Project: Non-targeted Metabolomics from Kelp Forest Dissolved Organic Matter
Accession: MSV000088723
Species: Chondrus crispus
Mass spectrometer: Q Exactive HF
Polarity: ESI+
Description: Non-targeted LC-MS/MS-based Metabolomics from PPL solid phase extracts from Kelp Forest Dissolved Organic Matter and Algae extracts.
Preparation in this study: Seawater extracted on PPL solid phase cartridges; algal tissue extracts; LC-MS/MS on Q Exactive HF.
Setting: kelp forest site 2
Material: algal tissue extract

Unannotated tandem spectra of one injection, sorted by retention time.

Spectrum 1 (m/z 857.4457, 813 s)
strong (>30%): 329.028 555.221 857.443
medium (5-30%): 270.986 273.179 286.980 288.996 303.326 347.194 629.236
weak (<5%): 67.956 81.061 140.154 168.954 177.126 198.965 389.274 568.907

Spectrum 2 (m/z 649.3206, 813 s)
strong (>30%): 649.322
medium (5-30%): 529.368
weak (<5%): 74.970 93.955 142.939 267.923 333.203 486.651

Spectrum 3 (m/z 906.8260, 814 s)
strong (>30%): 90.977 158.964 226.951
medium (5-30%): 303.325 362.927 430.913
weak (<5%): 174.093 349.039 693.848

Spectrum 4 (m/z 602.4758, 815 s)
strong (>30%): 602.475
medium (5-30%): 66.940 132.985 303.318 348.249
weak (<5%): 374.308

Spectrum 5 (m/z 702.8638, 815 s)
strong (>30%): 90.977 158.964 226.952
medium (5-30%): 219.751
weak (<5%): 362.926

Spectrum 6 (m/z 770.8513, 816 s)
strong (>30%): 90.977 158.964 226.952
medium (5-30%): 362.927
weak (<5%): 184.073 224.940 226.926 326.154 566.611

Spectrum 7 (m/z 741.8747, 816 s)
strong (>30%): 90.977 129.988 158.964 226.952 265.963
medium (5-30%): 62.982 197.975 303.326 401.938
weak (<5%): 52.044 88.994 634.184

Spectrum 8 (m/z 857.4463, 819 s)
strong (>30%): 329.028 555.222 629.235 857.447
medium (5-30%): 146.982 198.965 221.206 270.986 347.194
weak (<5%): 74.046 86.097 129.989 471.481 496.126 497.947

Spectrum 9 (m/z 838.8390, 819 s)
strong (>30%): 90.977 158.964 226.951
medium (5-30%): 362.927
weak (<5%): 74.097 86.096 92.128 294.942 303.310 303.341 351.304 415.147 430.911 581.778 827.038

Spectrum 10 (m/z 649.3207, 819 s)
strong (>30%): 649.322
medium (5-30%): 529.371
weak (<5%): 63.918 142.939 529.622 584.525 626.635

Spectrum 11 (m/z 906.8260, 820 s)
strong (>30%): 90.977 158.964 226.952
medium (5-30%): 219.083 226.926 362.930 430.913
weak (<5%): 91.047 98.103 294.937 303.327 329.987 757.079 835.195

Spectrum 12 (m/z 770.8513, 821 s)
strong (>30%): 90.977 158.964 226.952
medium (5-30%): 362.926
weak (<5%): 129.988 184.073 219.279 219.754 294.939 303.316 561.474 728.671

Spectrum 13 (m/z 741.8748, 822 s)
strong (>30%): 90.977 129.988 158.964 226.952 265.962
medium (5-30%): 62.982 195.002 197.975 276.771 303.343 650.492
weak (<5%): 289.040 642.634

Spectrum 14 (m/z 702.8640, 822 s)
strong (>30%): 90.977 158.964 226.952
medium (5-30%): 216.948
weak (<5%): 303.340 362.928

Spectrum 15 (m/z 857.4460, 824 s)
strong (>30%): 329.029 555.221 629.239 857.445
medium (5-30%): 96.911 146.982 173.789 270.985 288.997 303.334 347.196 422.416 443.465 450.687 464.184 764.653

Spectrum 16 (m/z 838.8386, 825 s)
strong (>30%): 90.977 158.964 226.952
medium (5-30%): 294.938 362.925 430.915
weak (<5%): 73.041 74.097 226.926 442.271 600.430

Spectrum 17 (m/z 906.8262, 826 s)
strong (>30%): 90.977 158.964 226.951
medium (5-30%): 226.976 294.940 362.927 430.910
weak (<5%): 79.048 120.051 130.845 186.138 292.337

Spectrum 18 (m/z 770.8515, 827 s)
strong (>30%): 90.977 158.964 226.952
medium (5-30%): 303.323 362.926
weak (<5%): 84.882 184.073 294.938 430.917

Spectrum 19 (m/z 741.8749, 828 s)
strong (>30%): 90.977 129.988 158.964 197.975 226.952 265.962
medium (5-30%): 62.982 195.005 303.315 673.765
weak (<5%): 74.020

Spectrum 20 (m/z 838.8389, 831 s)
strong (>30%): 90.977 158.964 226.952
medium (5-30%): 362.927 430.911
weak (<5%): 74.097 209.977 294.938 303.336 557.177

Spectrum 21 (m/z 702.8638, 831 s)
strong (>30%): 90.977 158.964 226.952
medium (5-30%): 362.926
weak (<5%): 224.944 294.938

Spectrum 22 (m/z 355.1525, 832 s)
strong (>30%): 142.939 355.152
medium (5-30%): 64.978 90.977 303.340
weak (<5%): 73.029 155.067 240.982

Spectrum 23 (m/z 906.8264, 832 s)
strong (>30%): 90.977 158.964 226.952
medium (5-30%): 362.926 430.912
weak (<5%): 64.931 74.097 122.077 129.988 131.078 165.070 212.801 294.939 320.233 461.965 595.672

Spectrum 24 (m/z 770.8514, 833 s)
strong (>30%): 90.977 158.964 226.951
medium (5-30%): 362.925
weak (<5%): 74.097 93.910 184.072 275.775 294.937

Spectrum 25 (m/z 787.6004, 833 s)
strong (>30%): 217.016 787.595
medium (5-30%): 54.930 87.094 226.953 259.755 274.936 303.339 417.043

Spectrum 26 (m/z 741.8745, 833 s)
strong (>30%): 90.977 129.988 158.964 197.975 226.952 265.963
medium (5-30%): 62.982 221.890 303.334 579.578

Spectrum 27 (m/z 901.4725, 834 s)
strong (>30%): 329.026 583.250 901.469
medium (5-30%): 119.009 165.034 198.964 270.986 303.343 349.770 363.188 393.347 645.228

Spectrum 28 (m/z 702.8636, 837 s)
strong (>30%): 90.977 158.964 226.951
medium (5-30%): 362.926
weak (<5%): 294.939

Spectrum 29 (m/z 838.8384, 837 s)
strong (>30%): 90.977 158.964 226.951
medium (5-30%): 294.939 362.926 430.914

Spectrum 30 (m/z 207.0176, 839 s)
strong (>30%): 115.964 133.975
medium (5-30%): 116.972 156.991 184.001
weak (<5%): 142.975 165.991
